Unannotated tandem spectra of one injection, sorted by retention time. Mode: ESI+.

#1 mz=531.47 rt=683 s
	531.47 ... 100
	531.38 ... 9
	531.27 ... 9
	529.55 ... 10
	529.42 ... 9
	529.37 ... 9
	528.54 ... 13
	514.13 ... 8
	498.91 ... 10
	495.33 ... 10
	494.59 ... 7
	493.06 ... 7
	476.90 ... 7
	471.78 ... 7
	465.81 ... 7
	463.01 ... 7
	431.93 ... 9
	395.23 ... 7
	375.19 ... 7
	335.31 ... 7
	329.26 ... 8
	320.86 ... 7
	266.28 ... 7
	264.13 ... 7
	243.94 ... 7
	242.94 ... 10
	226.95 ... 62
	216.92 ... 7
	207.99 ... 7
	205.81 ... 11
	195.08 ... 7
	158.96 ... 12
	90.97 ... 9
	76.10 ... 7

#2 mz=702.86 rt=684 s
	700.50 ... 12
	699.99 ... 19
	699.93 ... 7
	699.72 ... 6
	699.49 ... 42
	698.99 ... 38
	698.48 ... 6
	684.64 ... 6
	670.45 ... 6
	669.46 ... 9
	666.70 ... 6
	634.88 ... 9
	633.41 ... 5
	628.74 ... 6
	613.89 ... 6
	567.89 ... 6
	566.89 ... 10
	532.87 ... 6
	530.97 ... 5
	498.90 ... 26
	459.37 ... 6
	453.22 ... 6
	446.37 ... 7
	430.91 ... 100
	430.61 ... 7
	430.10 ... 5
	423.32 ... 5
	362.93 ... 25
	294.94 ... 14
	244.13 ... 7
	228.95 ... 6
	226.95 ... 45
	158.96 ... 27
	118.53 ... 7
	59.11 ... 8
	49.70 ... 7

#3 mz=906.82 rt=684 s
	906.72 ... 7
	906.60 ... 10
	843.67 ... 7
	838.83 ... 9
	770.85 ... 17
	769.98 ... 7
	753.53 ... 7
	702.86 ... 30
	636.87 ... 7
	635.43 ... 12
	634.87 ... 22
	634.72 ... 7
	627.86 ... 7
	624.84 ... 7
	620.27 ... 8
	606.26 ... 7
	566.89 ... 8
	547.41 ... 6
	522.84 ... 8
	507.26 ... 7
	501.95 ... 7
	488.81 ... 6
	472.82 ... 8
	431.99 ... 7
	430.92 ... 26
	387.25 ... 6
	379.92 ... 8
	362.93 ... 31
	294.94 ... 6
	266.15 ... 7
	227.96 ... 8
	226.95 ... 100
	158.96 ... 16
	155.11 ... 8
	90.98 ... 10
	44.93 ... 10

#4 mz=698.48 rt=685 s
	698.75 ... 3
	698.59 ... 3
	698.48 ... 100
	696.58 ... 4
	696.51 ... 6
	695.94 ... 5
	695.57 ... 3
	686.06 ... 3
	673.78 ... 3
	670.55 ... 3
	669.48 ... 3
	660.99 ... 3
	650.33 ... 3
	635.87 ... 3
	634.89 ... 5
	629.75 ... 3
	611.40 ... 4
	575.94 ... 3
	566.89 ... 12
	498.90 ... 6
	449.33 ... 3
	444.35 ... 3
	431.92 ... 3
	430.91 ... 20
	402.51 ... 3
	388.86 ... 3
	362.92 ... 5
	359.14 ... 3
	335.25 ... 3
	311.29 ... 3
	294.94 ... 4
	282.16 ... 3
	226.95 ... 35
	158.96 ... 11
	129.99 ... 3
	89.39 ... 4

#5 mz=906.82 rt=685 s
	906.81 ... 14
	904.58 ... 8
	903.72 ... 7
	903.30 ... 8
	858.22 ... 6
	839.83 ... 12
	830.70 ... 7
	770.84 ... 15
	702.86 ... 14
	665.57 ... 6
	661.47 ... 7
	635.87 ... 7
	634.88 ... 19
	592.30 ... 6
	585.27 ... 6
	573.47 ... 8
	566.89 ... 11
	532.24 ... 6
	523.60 ... 6
	488.86 ... 6
	447.90 ... 6
	430.92 ... 24
	428.70 ... 7
	426.36 ... 7
	362.93 ... 23
	303.00 ... 8
	298.93 ... 9
	283.26 ... 6
	227.96 ... 15
	226.95 ... 100
	216.92 ... 7
	200.95 ... 6
	191.14 ... 6
	177.08 ... 8
	158.96 ... 22
	87.75 ... 7

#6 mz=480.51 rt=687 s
	480.75 ... 2
	480.51 ... 100
	480.37 ... 2
	480.15 ... 2
	478.50 ... 3
	478.22 ... 2
	477.54 ... 2
	477.30 ... 2
	463.26 ... 2
	441.37 ... 2
	441.29 ... 2
	434.58 ... 2
	413.27 ... 2
	385.92 ... 2
	371.16 ... 2
	371.10 ... 2
	370.17 ... 1
	342.85 ... 2
	340.36 ... 2
	310.12 ... 2
	301.36 ... 2
	284.30 ... 2
	279.97 ... 1
	278.22 ... 2
	258.28 ... 2
	257.27 ... 2
	256.30 ... 2
	256.26 ... 16
	243.96 ... 2
	229.23 ... 2
	228.23 ... 6
	226.96 ... 2
	217.08 ... 2
	209.18 ... 2
	100.50 ... 2
	97.10 ... 2

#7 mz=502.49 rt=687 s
	502.49 ... 100
	502.35 ... 3
	502.30 ... 3
	500.51 ... 9
	500.38 ... 4
	499.45 ... 3
	499.35 ... 3
	498.58 ... 3
	462.45 ... 3
	460.17 ... 3
	445.32 ... 4
	441.23 ... 4
	439.15 ... 3
	431.52 ... 3
	404.39 ... 3
	388.86 ... 3
	371.15 ... 4
	362.93 ... 3
	320.86 ... 8
	318.88 ... 3
	307.16 ... 3
	301.17 ... 5
	289.14 ... 3
	277.73 ... 3
	269.07 ... 3
	268.97 ... 3
	252.87 ... 3
	235.13 ... 3
	228.96 ... 7
	227.95 ... 4
	226.95 ... 3
	184.89 ... 3
	159.97 ... 4
	158.96 ... 4
	135.06 ... 4
	86.31 ... 4

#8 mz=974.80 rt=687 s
	906.85 ... 9
	857.73 ... 10
	839.84 ... 14
	838.83 ... 22
	804.78 ... 10
	770.85 ... 10
	702.86 ... 33
	645.22 ... 9
	636.19 ... 9
	634.87 ... 13
	617.09 ... 9
	576.89 ... 9
	566.89 ... 14
	540.89 ... 8
	496.57 ... 9
	494.56 ... 24
	469.33 ... 10
	430.91 ... 22
	429.85 ... 10
	371.18 ... 10
	362.93 ... 42
	294.94 ... 10
	280.25 ... 8
	277.11 ... 11
	271.09 ... 11
	262.07 ... 10
	242.12 ... 10
	228.96 ... 8
	227.96 ... 15
	226.95 ... 100
	214.31 ... 10
	200.96 ... 14
	158.96 ... 8
	98.87 ... 8
	86.68 ... 9
	50.08 ... 9

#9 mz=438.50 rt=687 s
	438.50 ... 100
	438.29 ... 7
	438.25 ... 7
	416.54 ... 7
	372.16 ... 6
	371.16 ... 10
	369.90 ... 7
	362.34 ... 6
	353.04 ... 8
	321.86 ... 7
	270.99 ... 9
	254.87 ... 7
	245.79 ... 6
	184.89 ... 8
	167.84 ... 6
	127.11 ... 7

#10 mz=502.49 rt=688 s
	502.50 ... 100
	502.34 ... 3
	500.52 ... 17
	500.45 ... 2
	499.39 ... 3
	471.39 ... 2
	461.46 ... 2
	458.95 ... 2
	437.23 ... 5
	426.93 ... 2
	404.38 ... 2
	389.11 ... 2
	388.84 ... 2
	373.39 ... 2
	368.82 ... 2
	364.93 ... 3
	362.93 ... 2
	334.34 ... 2
	327.57 ... 2
	320.87 ... 4
	311.21 ... 2
	306.90 ... 3
	302.19 ... 2
	298.98 ... 2
	268.31 ... 2
	267.90 ... 2
	263.86 ... 2
	252.88 ... 2
	252.25 ... 2
	228.95 ... 2
	227.96 ... 8
	226.95 ... 12
	216.63 ... 2
	201.48 ... 2
	159.97 ... 2
	158.97 ... 2

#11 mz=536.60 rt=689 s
	536.67 ... 8
	536.61 ... 100
	536.26 ... 9
	534.82 ... 9
	534.57 ... 7
	533.82 ... 9
	533.48 ... 11
	533.34 ... 8
	532.86 ... 9
	530.37 ... 9
	511.33 ... 9
	505.18 ... 9
	499.00 ... 12
	496.29 ... 14
	494.42 ... 9
	493.56 ... 8
	493.46 ... 9
	492.56 ... 8
	487.81 ... 8
	481.28 ... 7
	453.79 ... 11
	420.78 ... 8
	420.41 ... 8
	336.93 ... 8
	336.81 ... 9
	310.14 ... 7
	294.94 ... 10
	284.33 ... 8
	284.29 ... 8
	282.28 ... 8
	265.96 ... 10
	256.26 ... 8
	253.25 ... 8
	226.95 ... 16
	158.96 ... 10
	146.12 ... 9

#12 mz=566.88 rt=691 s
	567.28 ... 11
	566.62 ... 15
	565.01 ... 8
	564.61 ... 17
	563.37 ... 12
	550.55 ... 7
	532.35 ... 9
	523.58 ... 8
	522.59 ... 7
	520.58 ... 9
	498.90 ... 20
	497.28 ... 8
	494.58 ... 8
	467.84 ... 9
	464.52 ... 8
	432.92 ... 11
	431.91 ... 7
	430.92 ... 45
	420.67 ... 7
	364.93 ... 9
	363.93 ... 25
	362.93 ... 98
	315.28 ... 7
	296.29 ... 7
	295.95 ... 8
	294.94 ... 30
	283.32 ... 7
	254.28 ... 7
	230.50 ... 8
	228.96 ... 7
	227.95 ... 10
	226.95 ... 100
	181.21 ... 8
	158.96 ... 66
	145.05 ... 9
	90.97 ... 15

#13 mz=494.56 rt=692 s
	494.85 ... 1
	494.57 ... 100
	492.51 ... 2
	492.47 ... 1
	491.54 ... 1
	491.51 ... 1
	491.34 ... 1
	474.83 ... 1
	471.79 ... 1
	458.27 ... 1
	454.35 ... 1
	453.33 ... 1
	438.88 ... 1
	435.47 ... 1
	403.95 ... 1
	362.93 ... 2
	357.16 ... 1
	347.17 ... 1
	324.16 ... 1
	312.74 ... 1
	294.80 ... 1
	289.15 ... 1
	270.32 ... 2
	269.30 ... 1
	256.27 ... 1
	243.29 ... 2
	242.28 ... 1
	242.25 ... 1
	226.95 ... 10
	172.12 ... 1
	167.99 ... 1
	164.93 ... 1
	159.97 ... 1
	158.97 ... 1
	90.98 ... 1
	85.04 ... 1

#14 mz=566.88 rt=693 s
	566.61 ... 8
	566.54 ... 12
	564.87 ... 6
	564.61 ... 25
	563.50 ... 5
	563.39 ... 9
	547.04 ... 7
	532.86 ... 5
	532.19 ... 6
	502.48 ... 6
	498.92 ... 6
	492.54 ... 6
	432.94 ... 6
	431.90 ... 7
	430.97 ... 6
	430.92 ... 41
	408.45 ... 6
	391.85 ... 8
	364.93 ... 6
	363.93 ... 7
	362.93 ... 56
	322.21 ... 9
	294.94 ... 21
	282.32 ... 7
	282.28 ... 8
	268.30 ... 8
	232.11 ... 7
	227.95 ... 7
	226.95 ... 100
	200.50 ... 7
	167.68 ... 7
	159.97 ... 7
	158.97 ... 36
	90.98 ... 8
	88.81 ... 6
	84.82 ... 9

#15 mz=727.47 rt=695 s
	727.85 ... 1
	727.48 ... 100
	727.36 ... 2
	725.77 ... 2
	725.62 ... 3
	725.51 ... 2
	725.17 ... 1
	723.46 ... 1
	687.43 ... 3
	686.44 ... 3
	685.43 ... 6
	683.57 ... 2
	675.39 ... 1
	659.68 ... 1
	650.94 ... 1
	641.38 ... 2
	593.83 ... 1
	542.94 ... 2
	525.82 ... 1
	524.84 ... 1
	498.90 ... 2
	490.87 ... 1
	456.84 ... 2
	450.31 ... 1
	446.39 ... 1
	430.92 ... 2
	389.85 ... 1
	376.27 ... 1
	362.92 ... 2
	347.24 ... 2
	336.93 ... 1
	315.24 ... 1
	227.95 ... 1
	226.95 ... 4
	218.93 ... 2
	158.96 ... 1

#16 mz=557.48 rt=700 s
	557.62 ... 2
	557.49 ... 100
	557.41 ... 2
	557.38 ... 2
	557.32 ... 1
	557.16 ... 1
	555.85 ... 2
	555.46 ... 2
	555.35 ... 3
	554.85 ... 2
	554.58 ... 1
	554.55 ... 1
	554.38 ... 4
	517.52 ... 2
	516.50 ... 4
	516.39 ... 2
	420.90 ... 1
	367.08 ... 2
	352.91 ... 1
	315.18 ... 2
	301.17 ... 1
	294.93 ... 1
	284.91 ... 2
	280.20 ... 10
	280.08 ... 2
	279.19 ... 49
	279.12 ... 2
	277.77 ... 2
	267.56 ... 2
	256.26 ... 1
	230.92 ... 1
	226.95 ... 1
	218.92 ... 1
	147.99 ... 1
	75.73 ... 2

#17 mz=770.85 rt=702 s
	770.84 ... 17
	768.51 ... 8
	767.72 ... 14
	767.60 ... 7
	767.33 ... 6
	758.03 ... 7
	730.50 ... 6
	729.50 ... 11
	728.48 ... 57
	727.48 ... 48
	703.85 ... 15
	702.86 ... 13
	701.39 ... 9
	634.94 ... 7
	634.88 ... 29
	566.88 ... 21
	523.48 ... 7
	522.58 ... 7
	515.37 ... 6
	507.22 ... 8
	502.94 ... 8
	498.90 ... 72
	430.91 ... 63
	362.92 ... 48
	354.88 ... 7
	295.20 ... 8
	294.94 ... 12
	263.13 ... 6
	259.27 ... 7
	242.92 ... 12
	233.39 ... 7
	226.95 ... 100
	213.99 ... 6
	205.96 ... 7
	158.96 ... 23
	136.49 ... 7

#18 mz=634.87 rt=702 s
	634.93 ... 6
	634.70 ... 6
	634.65 ... 12
	632.65 ... 7
	632.42 ... 6
	617.59 ... 6
	605.96 ... 8
	595.33 ... 7
	553.19 ... 6
	546.00 ... 7
	536.57 ... 7
	498.90 ... 11
	482.52 ... 8
	463.17 ... 10
	432.92 ... 8
	431.92 ... 7
	430.91 ... 59
	363.93 ... 19
	362.93 ... 78
	353.24 ... 7
	311.19 ... 9
	309.00 ... 9
	294.94 ... 13
	292.23 ... 7
	271.61 ... 7
	228.95 ... 10
	227.96 ... 15
	226.95 ... 100
	201.62 ... 9
	191.30 ... 6
	159.96 ... 7
	158.96 ... 50
	156.99 ... 8
	155.16 ... 8
	92.98 ... 9
	47.63 ... 6

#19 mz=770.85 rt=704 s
	770.84 ... 8
	768.73 ... 11
	767.71 ... 9
	757.80 ... 7
	729.48 ... 9
	728.48 ... 38
	727.48 ... 54
	702.86 ... 9
	634.87 ... 11
	566.89 ... 30
	543.20 ... 6
	527.33 ... 7
	498.90 ... 27
	430.91 ... 33
	401.93 ... 6
	388.26 ... 6
	362.93 ... 16
	352.12 ... 6
	343.13 ... 6
	340.36 ... 6
	339.27 ... 6
	318.30 ... 6
	295.94 ... 6
	271.13 ... 7
	242.93 ... 6
	235.16 ... 6
	235.13 ... 9
	226.95 ... 100
	213.09 ... 6
	210.44 ... 6
	190.34 ... 6
	172.29 ... 6
	158.96 ... 47
	132.39 ... 7
	113.18 ... 7
	98.91 ... 7

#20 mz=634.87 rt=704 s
	634.68 ... 6
	632.55 ... 7
	631.43 ... 7
	631.14 ... 6
	631.09 ... 7
	599.87 ... 6
	599.41 ... 7
	598.41 ... 7
	570.05 ... 6
	567.89 ... 9
	566.88 ... 14
	510.55 ... 8
	498.91 ... 6
	474.54 ... 6
	452.51 ... 8
	438.94 ... 6
	431.92 ... 7
	430.91 ... 69
	426.33 ... 6
	363.93 ... 15
	362.93 ... 63
	357.39 ... 7
	319.69 ... 7
	287.19 ... 7
	286.01 ... 7
	284.29 ... 7
	270.28 ... 6
	226.95 ... 100
	202.96 ... 7
	159.97 ... 6
	158.96 ... 58
	140.04 ... 7
	135.05 ... 6
	118.36 ... 7
	102.01 ... 7
	70.45 ... 7

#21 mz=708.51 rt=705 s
	708.51 ... 72
	706.71 ... 20
	706.48 ... 18
	705.70 ... 12
	705.49 ... 10
	672.43 ... 8
	664.46 ... 15
	663.45 ... 52
	641.18 ... 10
	637.44 ... 9
	612.68 ... 8
	608.39 ... 13
	607.39 ... 26
	575.13 ... 8
	555.41 ... 8
	552.33 ... 22
	551.33 ... 61
	508.92 ... 8
	498.26 ... 8
	497.27 ... 16
	496.27 ... 46
	495.33 ... 9
	495.26 ... 100
	474.51 ... 8
	472.91 ... 7
	439.37 ... 8
	439.20 ... 29
	437.16 ... 8
	432.92 ... 16
	393.17 ... 10
	370.79 ... 8
	327.13 ... 8
	327.08 ... 13
	231.20 ... 11
	226.95 ... 14
	165.01 ... 10

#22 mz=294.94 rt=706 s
	295.09 ... 8
	293.24 ... 9
	293.21 ... 5
	293.13 ... 10
	257.27 ... 8
	251.07 ... 7
	227.97 ... 8
	226.95 ... 46
	176.98 ... 9
	160.13 ... 13
	159.97 ... 7
	158.97 ... 100
	156.99 ... 8
	142.13 ... 7
	142.10 ... 9
	129.41 ... 11
	127.12 ... 8

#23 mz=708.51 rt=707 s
	708.51 ... 60
	706.70 ... 5
	706.59 ... 6
	706.13 ... 4
	705.72 ... 4
	705.50 ... 8
	686.90 ... 4
	669.32 ... 4
	665.47 ... 7
	664.45 ... 41
	663.45 ... 46
	609.39 ... 5
	608.39 ... 12
	607.39 ... 18
	553.33 ... 6
	552.33 ... 26
	551.33 ... 59
	498.28 ... 5
	497.27 ... 4
	496.27 ... 47
	495.26 ... 100
	441.21 ... 4
	440.20 ... 8
	439.20 ... 31
	433.94 ... 6
	419.23 ... 4
	406.95 ... 4
	393.91 ... 5
	383.14 ... 10
	335.08 ... 4
	301.18 ... 5
	227.96 ... 5
	226.95 ... 12
	216.92 ... 4
	158.96 ... 5
	134.57 ... 6

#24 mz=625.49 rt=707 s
	625.49 ... 100
	625.29 ... 6
	623.46 ... 7
	621.92 ... 3
	621.69 ... 4
	621.40 ... 4
	599.49 ... 4
	591.87 ... 3
	557.49 ... 12
	529.46 ... 3
	521.59 ... 4
	520.58 ... 7
	493.34 ... 4
	492.54 ... 3
	488.47 ... 4
	421.90 ... 4
	404.91 ... 3
	394.19 ... 3
	393.27 ... 4
	393.21 ... 4
	374.21 ... 4
	373.21 ... 3
	362.92 ... 4
	353.06 ... 5
	352.35 ... 4
	345.24 ... 3
	340.36 ... 5
	312.29 ... 3
	311.29 ... 10
	303.14 ... 4
	279.19 ... 4
	230.92 ... 4
	226.97 ... 7
	202.91 ... 4
	196.09 ... 3
	158.96 ... 4

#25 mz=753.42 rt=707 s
	753.70 ... 5
	753.65 ... 6
	753.42 ... 23
	751.56 ... 8
	750.56 ... 14
	726.44 ... 7
	713.39 ... 9
	712.38 ... 13
	711.37 ... 17
	710.38 ... 11
	709.38 ... 21
	706.84 ... 5
	706.52 ... 7
	703.87 ... 6
	693.34 ... 6
	687.45 ... 9
	686.44 ... 70
	686.13 ... 6
	685.44 ... 100
	618.40 ... 6
	590.64 ... 6
	580.36 ... 6
	569.32 ... 5
	534.56 ... 6
	490.96 ... 6
	466.76 ... 6
	438.86 ... 7
	430.91 ... 14
	420.25 ... 7
	354.89 ... 6
	301.16 ... 6
	294.94 ... 6
	226.95 ... 15
	200.03 ... 6
	158.97 ... 11
	74.46 ... 6

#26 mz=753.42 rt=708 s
	753.42 ... 11
	751.56 ... 4
	750.56 ... 3
	749.97 ... 3
	713.40 ... 4
	712.38 ... 9
	711.37 ... 13
	710.38 ... 9
	709.38 ... 14
	706.50 ... 5
	705.49 ... 9
	703.85 ... 3
	702.86 ... 4
	688.44 ... 4
	687.44 ... 8
	686.43 ... 42
	685.73 ... 4
	685.65 ... 3
	685.43 ... 100
	685.31 ... 3
	680.71 ... 3
	502.93 ... 3
	483.39 ... 3
	465.51 ... 3
	447.90 ... 3
	430.92 ... 8
	419.25 ... 3
	417.08 ... 3
	412.94 ... 3
	362.92 ... 4
	327.09 ... 3
	324.89 ... 3
	256.16 ... 3
	226.95 ... 8
	158.96 ... 13
	94.07 ... 3

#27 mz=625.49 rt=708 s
	625.81 ... 10
	625.68 ... 14
	625.63 ... 20
	625.48 ... 100
	623.69 ... 10
	622.67 ... 9
	582.46 ... 9
	551.59 ... 9
	540.00 ... 8
	521.56 ... 10
	520.60 ... 10
	493.15 ... 11
	429.77 ... 10
	422.88 ... 9
	386.41 ... 9
	368.22 ... 9
	361.04 ... 10
	354.89 ... 15
	352.98 ... 12
	352.90 ... 10
	343.13 ... 10
	342.38 ... 9
	340.36 ... 25
	312.36 ... 10
	311.29 ... 10
	282.31 ... 14
	271.98 ... 11
	265.96 ... 11
	264.13 ... 8
	254.28 ... 9
	240.92 ... 10
	226.95 ... 14
	217.11 ... 9
	158.96 ... 8
	117.06 ... 10
	80.93 ... 9

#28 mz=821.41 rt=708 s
	821.60 ... 10
	819.54 ... 6
	785.55 ... 8
	765.81 ... 8
	757.02 ... 7
	687.44 ... 11
	686.55 ... 8
	686.44 ... 54
	685.43 ... 100
	685.10 ... 7
	666.48 ... 7
	655.03 ... 7
	580.78 ... 9
	529.33 ... 8
	523.10 ... 6
	489.07 ... 8
	488.27 ... 8
	430.91 ... 10
	413.15 ... 6
	392.10 ... 8
	388.84 ... 7
	373.93 ... 6
	363.94 ... 8
	362.92 ... 7
	275.89 ... 8
	226.95 ... 28
	175.01 ... 7
	163.12 ... 7
	162.11 ... 6
	161.11 ... 14
	160.07 ... 8
	158.38 ... 7
	157.08 ... 7
	156.14 ... 8
	146.12 ... 8
	118.12 ... 7

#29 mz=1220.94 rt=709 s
	1220.94 ... 17
	1216.03 ... 5
	1195.92 ... 6
	1158.77 ... 6
	1108.42 ... 5
	1051.79 ... 6
	741.20 ... 5
	725.13 ... 5
	687.43 ... 19
	686.44 ... 23
	685.53 ... 8
	685.43 ... 51
	685.37 ... 5
	685.31 ... 5
	678.84 ... 6
	676.74 ... 6
	559.49 ... 9
	558.49 ... 25
	557.49 ... 100
	557.25 ... 5
	556.87 ... 7
	462.84 ... 6
	434.34 ... 5
	430.91 ... 14
	380.89 ... 6
	362.92 ... 9
	355.19 ... 6
	331.51 ... 6
	294.93 ... 5
	280.20 ... 5
	279.19 ... 38
	226.95 ... 10
	221.11 ... 6
	209.08 ... 5
	90.98 ... 7
	63.55 ... 6

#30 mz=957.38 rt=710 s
	957.39 ... 14
	892.29 ... 10
	731.57 ... 10
	688.44 ... 10
	686.44 ... 11
	685.43 ... 27
	598.85 ... 9
	547.36 ... 10
	465.22 ... 13
	430.91 ... 20
	378.91 ... 9
	370.04 ... 10
	361.23 ... 9
	328.92 ... 9
	325.21 ... 9
	311.29 ... 9
	309.17 ... 12
	299.17 ... 10
	298.97 ... 9
	298.26 ... 12
	297.24 ... 12
	297.16 ... 11
	296.99 ... 10
	296.18 ... 18
	294.94 ... 29
	294.13 ... 9
	291.16 ... 10
	267.06 ... 9
	252.88 ... 12
	227.95 ... 10
	226.95 ... 100
	214.11 ... 10
	177.02 ... 10
	159.11 ... 9
	158.96 ... 13
	80.14 ... 13

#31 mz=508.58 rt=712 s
	508.94 ... 5
	508.58 ... 100
	506.53 ... 9
	506.48 ... 5
	505.56 ... 8
	505.51 ... 7
	504.92 ... 12
	489.59 ... 9
	482.34 ... 12
	469.17 ... 9
	451.80 ... 8
	443.89 ... 7
	439.15 ... 13
	420.88 ... 10
	398.17 ... 10
	376.18 ... 8
	373.23 ... 9
	372.16 ... 7
	371.17 ... 8
	300.98 ... 11
	284.29 ... 10
	282.31 ... 8
	269.30 ... 10
	268.84 ... 7
	256.30 ... 8
	256.26 ... 6
	251.17 ... 9
	242.28 ... 8
	226.95 ... 15
	204.07 ... 10
	158.97 ... 8

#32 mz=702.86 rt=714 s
	702.52 ... 6
	699.67 ... 5
	699.49 ... 13
	698.98 ... 15
	663.45 ... 12
	634.88 ... 6
	579.64 ... 6
	569.96 ... 6
	566.89 ... 18
	562.87 ... 6
	556.85 ... 7
	551.33 ... 8
	498.90 ... 23
	495.27 ... 7
	439.20 ... 9
	431.92 ... 17
	430.91 ... 100
	422.20 ... 5
	378.64 ... 5
	362.98 ... 7
	362.92 ... 19
	295.16 ... 6
	294.94 ... 16
	227.43 ... 5
	226.95 ... 68
	215.14 ... 6
	187.01 ... 5
	173.09 ... 5
	171.10 ... 5
	159.97 ... 5
	159.27 ... 8
	158.96 ... 41
	150.67 ... 6
	133.30 ... 6
	90.98 ... 5
	63.94 ... 7

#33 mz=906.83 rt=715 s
	906.82 ... 8
	903.60 ... 16
	903.54 ... 8
	885.51 ... 7
	872.60 ... 8
	861.00 ... 10
	837.62 ... 7
	837.57 ... 8
	818.77 ... 7
	773.26 ... 8
	772.86 ... 8
	770.85 ... 23
	702.86 ... 27
	681.32 ... 9
	634.87 ... 21
	606.30 ... 7
	566.89 ... 20
	517.90 ... 7
	502.46 ... 7
	498.90 ... 25
	430.92 ... 24
	413.26 ... 7
	363.93 ... 11
	362.92 ... 32
	301.21 ... 8
	290.80 ... 8
	285.05 ... 8
	249.15 ... 7
	245.10 ... 8
	226.95 ... 100
	216.92 ... 8
	213.09 ... 7
	195.19 ... 7
	158.96 ... 28
	129.00 ... 7
	126.16 ... 7

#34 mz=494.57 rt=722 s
	494.83 ... 1
	494.57 ... 100
	494.36 ... 1
	492.80 ... 1
	492.56 ... 2
	492.50 ... 2
	491.10 ... 1
	476.62 ... 1
	470.62 ... 1
	456.67 ... 1
	456.33 ... 1
	450.99 ... 1
	450.88 ... 1
	433.16 ... 1
	430.91 ... 2
	425.14 ... 1
	392.49 ... 1
	362.93 ... 5
	362.05 ... 1
	357.14 ... 1
	356.94 ... 1
	342.68 ... 1
	341.90 ... 1
	334.96 ... 1
	294.35 ... 1
	270.32 ... 1
	268.32 ... 1
	257.12 ... 1
	242.28 ... 2
	226.95 ... 18
	221.99 ... 1
	186.66 ... 1
	158.96 ... 4
	149.07 ... 1
	124.32 ... 1
	113.13 ... 1

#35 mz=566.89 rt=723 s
	566.62 ... 12
	565.33 ... 10
	564.84 ... 7
	564.60 ... 12
	564.34 ... 6
	563.36 ... 10
	555.32 ... 6
	532.35 ... 6
	526.91 ... 6
	523.59 ... 6
	511.58 ... 6
	510.60 ... 8
	475.30 ... 6
	464.51 ... 7
	437.15 ... 6
	432.90 ... 8
	431.93 ... 7
	430.91 ... 47
	364.94 ... 8
	363.93 ... 14
	362.93 ... 54
	361.57 ... 7
	297.01 ... 8
	296.33 ... 6
	295.94 ... 10
	294.94 ... 21
	285.30 ... 6
	283.26 ... 8
	282.31 ... 7
	227.95 ... 21
	226.95 ... 100
	212.68 ... 6
	184.89 ... 7
	158.96 ... 58
	131.40 ... 7
	114.40 ... 8

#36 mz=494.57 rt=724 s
	494.57 ... 100
	494.39 ... 1
	493.00 ... 1
	492.79 ... 1
	492.54 ... 1
	492.50 ... 1
	492.38 ... 1
	491.58 ... 1
	490.88 ... 1
	490.50 ... 1
	483.69 ... 1
	453.78 ... 1
	430.91 ... 2
	426.14 ... 1
	408.99 ... 1
	396.44 ... 1
	385.29 ... 1
	381.31 ... 1
	362.93 ... 4
	359.95 ... 1
	357.14 ... 1
	294.94 ... 1
	292.93 ... 1
	288.97 ... 1
	284.15 ... 1
	283.89 ... 1
	271.31 ... 1
	270.31 ... 1
	254.29 ... 1
	243.30 ... 1
	242.28 ... 2
	242.25 ... 1
	238.26 ... 1
	226.95 ... 14
	158.96 ... 3
	102.46 ... 1

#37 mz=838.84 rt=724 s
	836.66 ... 8
	770.86 ... 21
	757.55 ... 7
	703.87 ... 25
	702.86 ... 48
	675.48 ... 7
	634.87 ... 27
	608.88 ... 8
	566.89 ... 47
	498.90 ... 17
	498.83 ... 7
	485.29 ... 7
	472.90 ... 7
	465.42 ... 7
	439.37 ... 7
	430.91 ... 43
	371.17 ... 7
	362.93 ... 40
	354.90 ... 7
	348.15 ... 7
	321.37 ... 9
	295.95 ... 8
	294.94 ... 27
	287.20 ... 7
	265.96 ... 7
	253.15 ... 7
	228.96 ... 8
	226.95 ... 100
	216.93 ... 12
	175.12 ... 7
	160.19 ... 7
	158.96 ... 29
	136.12 ... 8
	134.12 ... 7
	65.57 ... 8
	65.12 ... 7

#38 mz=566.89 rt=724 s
	566.63 ... 13
	564.61 ... 13
	563.48 ... 8
	522.56 ... 9
	507.34 ... 8
	498.90 ... 30
	472.73 ... 8
	431.95 ... 10
	431.92 ... 19
	430.92 ... 74
	364.93 ... 8
	363.93 ... 10
	362.98 ... 8
	362.93 ... 100
	362.83 ... 7
	362.67 ... 7
	346.05 ... 7
	345.08 ... 7
	332.77 ... 8
	295.95 ... 9
	294.94 ... 44
	284.79 ... 10
	282.33 ... 9
	268.30 ... 8
	264.19 ... 7
	227.96 ... 9
	226.95 ... 92
	224.11 ... 9
	215.75 ... 6
	215.60 ... 6
	207.15 ... 9
	164.01 ... 8
	159.97 ... 8
	158.97 ... 58
	90.97 ... 8
	90.95 ... 7

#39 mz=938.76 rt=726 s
	936.75 ... 10
	935.63 ... 6
	906.88 ... 7
	904.90 ... 6
	867.65 ... 6
	828.81 ... 7
	779.60 ... 6
	702.88 ... 15
	694.84 ... 8
	685.45 ... 12
	635.44 ... 7
	634.87 ... 21
	621.40 ... 7
	566.89 ... 15
	535.26 ... 7
	523.48 ... 6
	522.61 ... 9
	498.91 ... 7
	458.55 ... 7
	430.91 ... 13
	417.23 ... 7
	408.89 ... 7
	371.15 ... 7
	362.93 ... 24
	294.95 ... 9
	284.91 ... 7
	277.18 ... 15
	275.15 ... 7
	274.15 ... 7
	268.30 ... 6
	226.95 ... 100
	200.95 ... 10
	158.96 ... 12
	133.98 ... 8
	103.78 ... 7
	74.31 ... 8

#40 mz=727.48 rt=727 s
	727.68 ... 2
	727.57 ... 5
	727.48 ... 100
	725.56 ... 3
	725.49 ... 3
	724.99 ... 2
	696.57 ... 2
	690.15 ... 2
	688.44 ... 7
	687.44 ... 13
	686.44 ... 60
	686.23 ... 2
	685.44 ... 97
	683.33 ... 2
	651.39 ... 2
	641.38 ... 2
	634.89 ... 2
	593.82 ... 2
	533.45 ... 2
	524.82 ... 3
	430.91 ... 2
	420.88 ... 2
	389.33 ... 2
	388.95 ... 2
	362.92 ... 2
	352.90 ... 2
	350.21 ... 3
	337.14 ... 2
	297.22 ... 2
	289.26 ... 2
	274.66 ... 2
	226.95 ... 4
	196.11 ... 2
	162.71 ... 2
	122.10 ... 2
	64.02 ... 2

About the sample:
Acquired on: maXis
Sample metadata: method: LC-ESI-qToF MS/MS, maXis; run type: blank
Title: Cyanobacteria
